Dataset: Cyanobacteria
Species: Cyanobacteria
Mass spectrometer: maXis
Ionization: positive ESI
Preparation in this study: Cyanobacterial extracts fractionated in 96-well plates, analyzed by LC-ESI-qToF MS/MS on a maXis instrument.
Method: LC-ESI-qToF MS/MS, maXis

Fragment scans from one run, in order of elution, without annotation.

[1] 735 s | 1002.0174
226.9527  125 / 494.5657  401 / 495.5631  184 / 521.4958  125 / 522.5945  999 / 523.5104  115 / 523.5981  580 / 523.6411  112 / 524.6014  152 / 613.2430  122

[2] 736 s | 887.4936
459.2199  352 / 473.2355  393 / 487.2519  228 / 515.2432  599 / 516.2448  380 / 547.2678  277 / 575.2665  999 / 576.2670  528 / 827.5457  525 / 885.5543  301

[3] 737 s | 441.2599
158.9644  522 / 217.1004  477 / 283.1754  465 / 345.1682  488 / 358.2114  465 / 371.1664  500 / 438.2346  465 / 439.2389  829 / 439.2845  999 / 439.5052  545

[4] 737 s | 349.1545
161.1012  999 / 216.9216  716 / 218.1776  600 / 253.2751  600 / 347.1749  583 / 347.2096  833 / 347.2524  583 / 347.2858  683

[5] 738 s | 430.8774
142.0800  64 / 158.9651  170 / 184.8923  59 / 212.1022  78 / 226.9511  999 / 244.0861  74 / 294.9369  67 / 362.9233  164 / 363.2258  83 / 429.3163  82

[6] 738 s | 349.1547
265.9660  264 / 279.0725  316 / 282.9479  301 / 283.1219  308 / 293.1312  294 / 331.2545  294 / 333.1292  323 / 347.1302  294 / 347.1625  999 / 347.2455  389

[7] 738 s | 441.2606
97.0265  687 / 172.1140  662 / 217.0917  700 / 227.1218  562 / 315.1617  562 / 357.1430  562 / 372.1719  999 / 438.2419  936 / 439.2387  949 / 439.3307  700

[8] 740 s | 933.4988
226.9494  137 / 537.2252  999 / 538.2299  272 / 569.2490  111 / 605.2742  99 / 613.2410  440 / 614.2483  124 / 659.2817  484 / 660.2870  159 / 931.5963  146

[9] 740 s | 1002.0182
226.9502  135 / 278.1006  156 / 362.9316  135 / 430.9227  145 / 494.5617  421 / 495.5702  140 / 522.5978  999 / 523.6016  527 / 524.6027  138 / 645.4398  130

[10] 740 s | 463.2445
158.9634  428 / 226.9523  999 / 242.2852  264 / 243.1143  248 / 256.9622  243 / 276.1721  322 / 389.2202  248 / 419.3097  365 / 432.9434  264 / 461.4439  248

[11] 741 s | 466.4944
150.1270  287 / 215.2664  365 / 226.9511  849 / 242.2471  969 / 242.2812  341 / 322.1496  329 / 427.2718  293 / 463.2863  951 / 464.3097  999 / 464.5213  311

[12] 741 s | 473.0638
116.0534  244 / 128.1465  258 / 135.0047  244 / 172.1115  311 / 236.9956  127 / 286.0360  127 / 470.3476  193 / 470.3933  124 / 471.1052  999 / 471.3746  210

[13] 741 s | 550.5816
133.0842  98 / 150.1306  108 / 268.2971  152 / 298.3433  115 / 464.5085  175 / 481.2620  229 / 508.5454  999 / 509.5429  180 / 547.5179  102 / 548.6132  111

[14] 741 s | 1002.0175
226.9516  313 / 430.9139  191 / 447.9019  130 / 494.5634  358 / 495.5729  164 / 522.5947  999 / 523.6020  442 / 614.2386  200 / 720.3781  130 / 998.6778  164

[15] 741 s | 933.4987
283.2559  95 / 522.5999  90 / 537.2266  999 / 538.2294  328 / 613.2382  664 / 614.2507  139 / 659.2807  427 / 660.2820  145 / 665.4658  98 / 931.5906  101

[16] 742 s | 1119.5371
346.0256  796 / 430.9071  898 / 457.3445  738 / 523.3193  709 / 553.9059  738 / 587.8572  695 / 665.0237  869 / 909.3413  709 / 917.2719  999 / 990.7037  709

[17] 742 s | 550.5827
130.1562  177 / 156.0751  135 / 240.2711  156 / 268.3029  154 / 492.5558  187 / 508.5418  999 / 509.5461  270 / 547.5108  192 / 547.6259  137 / 548.5872  159

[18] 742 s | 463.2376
150.1255  646 / 158.9630  872 / 188.1005  529 / 226.9499  999 / 243.9487  440 / 256.2596  490 / 305.1911  509 / 393.2094  861 / 430.9283  500 / 460.4344  597

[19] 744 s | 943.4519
226.9487  279 / 243.9398  152 / 466.5294  150 / 522.5985  999 / 523.6013  453 / 524.6095  194 / 538.2239  213 / 614.2467  181 / 615.2476  181 / 940.5825  204

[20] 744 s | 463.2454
150.1260  440 / 158.9678  533 / 226.9530  999 / 242.2841  584 / 367.3588  389 / 393.2076  728 / 419.3148  516 / 421.3270  440 / 460.8066  389 / 461.2838  533

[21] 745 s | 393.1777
120.9817  364 / 158.9652  999 / 175.0288  428 / 185.0601  396 / 197.2050  500 / 226.9491  705 / 266.1182  349 / 305.0947  388 / 349.3171  420 / 391.2330  492

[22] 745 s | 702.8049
158.9628  307 / 226.9509  999 / 362.9260  242 / 430.9184  753 / 498.9000  254 / 633.3558  161 / 637.4118  277 / 638.4112  146 / 663.4597  188 / 698.9665  142

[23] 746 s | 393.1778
150.1281  330 / 158.9701  438 / 226.9550  999 / 271.1559  407 / 329.2332  330 / 334.2084  323 / 334.2738  330 / 351.1374  315 / 377.3016  407 / 390.1776  307

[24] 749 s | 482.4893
150.1306  637 / 254.2855  662 / 255.2904  674 / 257.2773  349 / 258.2764  468 / 288.1893  387 / 441.2953  749 / 442.2964  412 / 464.5228  462 / 480.5107  999

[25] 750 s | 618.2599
226.9466  188 / 315.0575  703 / 317.0565  329 / 333.0687  999 / 335.0679  260 / 521.2237  670 / 523.2243  242 / 577.2875  534 / 579.2878  396 / 615.3353  271

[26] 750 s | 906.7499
226.9502  999 / 362.9282  453 / 430.9163  284 / 522.5960  164 / 634.8757  181 / 702.8704  217 / 770.8476  208 / 837.4890  166 / 903.5627  230 / 904.5637  216

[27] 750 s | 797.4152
136.1122  680 / 158.9651  470 / 181.0948  315 / 226.9512  999 / 498.9033  403 / 540.4109  424 / 558.4136  260 / 559.4090  273 / 662.4450  277 / 795.5541  491

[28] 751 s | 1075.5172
123.1034  43 / 226.9312  182 / 243.9179  51 / 362.8966  71 / 405.8942  42 / 430.8782  71 / 494.5121  45 / 498.8501  44 / 566.8283  46 / 1075.5154  999

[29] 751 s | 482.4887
226.9327  85 / 254.2693  94 / 254.3031  63 / 258.2570  109 / 283.2892  61 / 401.1345  64 / 441.2619  71 / 464.4772  108 / 480.4765  166 / 482.4890  999

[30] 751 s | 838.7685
158.9515  180 / 226.9329  999 / 294.9103  128 / 362.8953  149 / 430.8761  211 / 498.8590  166 / 566.8408  334 / 632.3907  129 / 634.8170  214 / 702.8064  170

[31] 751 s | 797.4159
129.9778  123 / 136.0999  154 / 158.9502  156 / 226.9330  362 / 362.8954  189 / 491.2173  111 / 541.2046  185 / 664.3939  259 / 732.3727  119 / 797.4182  999
